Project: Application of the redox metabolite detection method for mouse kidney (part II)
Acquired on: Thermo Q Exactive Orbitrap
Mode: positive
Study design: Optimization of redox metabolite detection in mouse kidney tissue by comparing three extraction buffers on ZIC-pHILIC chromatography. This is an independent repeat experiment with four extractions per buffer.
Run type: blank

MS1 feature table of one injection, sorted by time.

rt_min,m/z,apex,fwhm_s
13.81,424.363,5.1e4,11
13.81,449.338,4.1e4,27
13.85,448.291,4.8e4,35
13.85,435.301,4.7e4,13
13.85,128.082,4.6e4,9
13.85,186.112,4.5e4,11
13.85,227.164,4.3e4,51
13.85,295.973,4.2e4,11
13.85,288.195,4.2e4,11
13.85,404.236,4.1e4,11
13.85,187.097,4.0e4,9
13.85,198.149,4.0e4,13
13.85,321.913,3.8e4,9
13.88,227.102,6.1e4,136
13.88,126.091,6.1e4,245
13.88,403.305,6.1e4,176
13.88,362.211,5.7e4,115
13.88,225.148,4.9e4,41
13.95,556.855,6.5e4,69
13.95,230.139,6.1e4,186
13.95,168.138,4.8e4,17
13.95,331.129,3.8e4,16
13.99,156.077,6.5e4,310
13.99,408.273,5.6e4,143
13.99,221.117,5.4e4,143
13.99,422.338,5.2e4,32
13.99,199.133,4.8e4,38
13.99,382.877,4.8e4,48
13.99,437.346,4.7e4,21
13.99,308.258,4.4e4,23
13.99,304.300,4.1e4,31
14.02,265.180,5.1e4,23
14.02,413.266,4.9e4,29
14.02,420.265,4.4e4,33
14.02,167.143,4.2e4,6
14.02,162.076,4.1e4,19
14.04,212.149,4.7e4,12
14.04,125.060,4.2e4,9
14.07,175.112,5.0e4,31
14.07,504.862,3.7e4,9
14.09,272.258,5.4e4,9
14.09,140.959,5.2e4,24
14.09,293.934,4.8e4,16
14.09,286.201,4.6e4,77
14.09,236.149,4.5e4,11
14.09,186.113,4.4e4,40
14.09,165.055,4.4e4,15
14.09,321.914,4.3e4,7
14.09,245.175,4.2e4,42
14.09,155.070,4.1e4,18
14.09,224.164,3.9e4,12
14.09,482.406,3.7e4,12
14.09,404.236,3.7e4,18
14.09,190.144,3.7e4,16
14.09,570.458,3.7e4,10
14.09,512.416,3.5e4,11
14.09,438.842,3.5e4,15
14.09,380.337,3.5e4,17
14.12,202.144,1.6e5,320
14.12,128.071,6.3e4,188
14.12,424.363,5.7e4,96
14.12,152.107,4.8e4,28
14.12,146.081,4.4e4,9
14.12,468.390,4.4e4,10
14.12,219.047,4.1e4,13
14.12,390.964,3.9e4,15
14.12,236.164,3.6e4,22
14.12,197.117,3.6e4,13
14.12,208.155,3.5e4,16
14.12,252.180,3.5e4,15
14.12,187.097,3.5e4,15
14.14,130.050,7.7e4,186
14.14,238.180,6.7e4,183
14.14,338.342,4.7e4,80
14.14,198.149,4.4e4,37
14.14,289.273,4.1e4,22
14.14,760.220,3.6e4,12
14.14,139.039,3.4e4,19
14.17,236.074,5.3e4,140
14.17,539.163,4.7e4,20
14.17,142.939,4.3e4,22
14.17,832.240,4.0e4,16
14.17,237.185,4.0e4,16
14.17,334.912,3.7e4,13
14.17,412.889,3.7e4,10
14.19,89.071,5.5e4,116
14.19,395.920,4.1e4,19
14.22,124.039,7.1e4,276
14.22,327.253,4.4e4,43
14.22,290.269,4.3e4,18
14.22,309.227,3.9e4,21
14.22,241.191,3.8e4,9
14.24,100.039,6.2e4,152
14.24,203.128,4.7e4,67
14.24,482.875,3.8e4,30
14.27,300.929,5.3e4,70
14.27,279.180,3.5e4,12
14.29,238.165,4.6e4,37
14.32,146.081,4.5e4,84
14.32,251.046,3.6e4,15
14.32,172.141,3.3e4,19
14.34,177.112,5.2e4,254
14.34,249.206,4.9e4,87
14.34,153.131,4.1e4,16
14.34,250.165,3.8e4,21
14.37,216.196,4.6e4,22
14.37,257.247,4.4e4,10
14.37,197.117,3.6e4,7
14.39,216.160,5.3e4,268
14.39,329.955,3.7e4,10
14.39,251.070,3.4e4,16
14.42,242.175,6.5e4,248
14.42,284.295,4.6e4,63
14.42,112.076,4.4e4,62
14.42,334.912,4.4e4,21
14.42,188.032,4.3e4,25
14.42,180.066,4.0e4,30
14.42,124.076,3.5e4,12
14.42,321.914,3.5e4,19
14.42,222.170,3.3e4,15
14.44,516.862,4.3e4,42
14.49,343.211,3.1e4,18
14.54,151.075,4.3e4,37
14.56,229.216,7.5e4,216
14.56,248.185,4.9e4,112
14.56,121.065,4.8e4,54
14.56,98.060,4.7e4,132
14.56,166.086,4.4e4,60
14.56,344.228,4.1e4,36
14.56,324.217,4.0e4,34
14.56,832.240,3.7e4,12
14.56,395.920,3.6e4,16
14.59,438.885,1.1e5,200
14.59,150.091,4.4e4,19
14.59,189.112,3.8e4,16
14.59,124.076,3.6e4,12
14.59,208.154,3.3e4,15
14.59,449.337,3.1e4,12
14.61,317.149,8.6e4,170
14.61,144.102,6.9e4,204
14.61,144.066,4.7e4,50
14.61,652.843,4.6e4,68
14.61,213.148,4.5e4,153
14.61,309.227,4.1e4,9
14.64,166.050,6.4e4,165
14.64,244.154,4.2e4,46
14.64,331.129,3.8e4,22
14.64,127.087,3.3e4,12
14.66,482.405,6.6e4,72
14.66,450.956,5.8e4,188
14.66,465.377,5.2e4,64
14.66,250.994,5.2e4,69
14.66,149.096,4.1e4,33
14.66,219.047,4.0e4,24
14.66,250.165,3.7e4,13
14.69,204.159,6.9e4,181
14.69,211.108,4.4e4,73
14.69,422.338,4.2e4,13
14.69,131.070,3.6e4,16
14.69,82.014,3.4e4,22
14.69,153.132,3.3e4,10
14.71,159.157,6.8e4,163
14.71,200.128,6.2e4,184
14.71,137.071,5.6e4,145
14.71,160.097,4.8e4,110
14.71,482.875,4.7e4,27
14.71,200.172,4.1e4,37
14.71,290.269,3.9e4,34
14.74,225.148,5.4e4,245
14.74,201.112,3.6e4,7
14.76,234.967,3.2e4,12
14.79,214.180,1.5e5,499
14.79,229.199,1.1e5,257
14.79,222.112,6.0e4,227
14.79,158.081,3.6e4,24
14.79,243.206,3.3e4,18
14.81,230.175,7.3e4,152
14.81,293.934,5.0e4,43
14.81,236.149,4.9e4,46
14.84,204.123,5.1e4,117
14.84,262.237,4.3e4,22
14.84,477.920,4.3e4,34
14.84,174.985,4.0e4,24
14.84,220.178,3.5e4,34
14.86,370.982,1.4e5,248
14.86,240.196,6.0e4,132
14.86,664.463,5.5e4,136
14.86,495.935,4.9e4,34
14.86,131.086,4.8e4,123
14.86,199.133,4.8e4,31
14.86,261.121,4.4e4,22
14.86,120.066,4.2e4,22
14.86,280.983,4.1e4,33
14.86,114.055,3.7e4,12
14.86,551.218,3.7e4,28
14.86,155.070,3.5e4,18
14.86,432.933,3.5e4,13
14.89,170.118,1.6e5,250
14.89,158.118,1.4e5,254
14.89,433.930,1.2e5,130
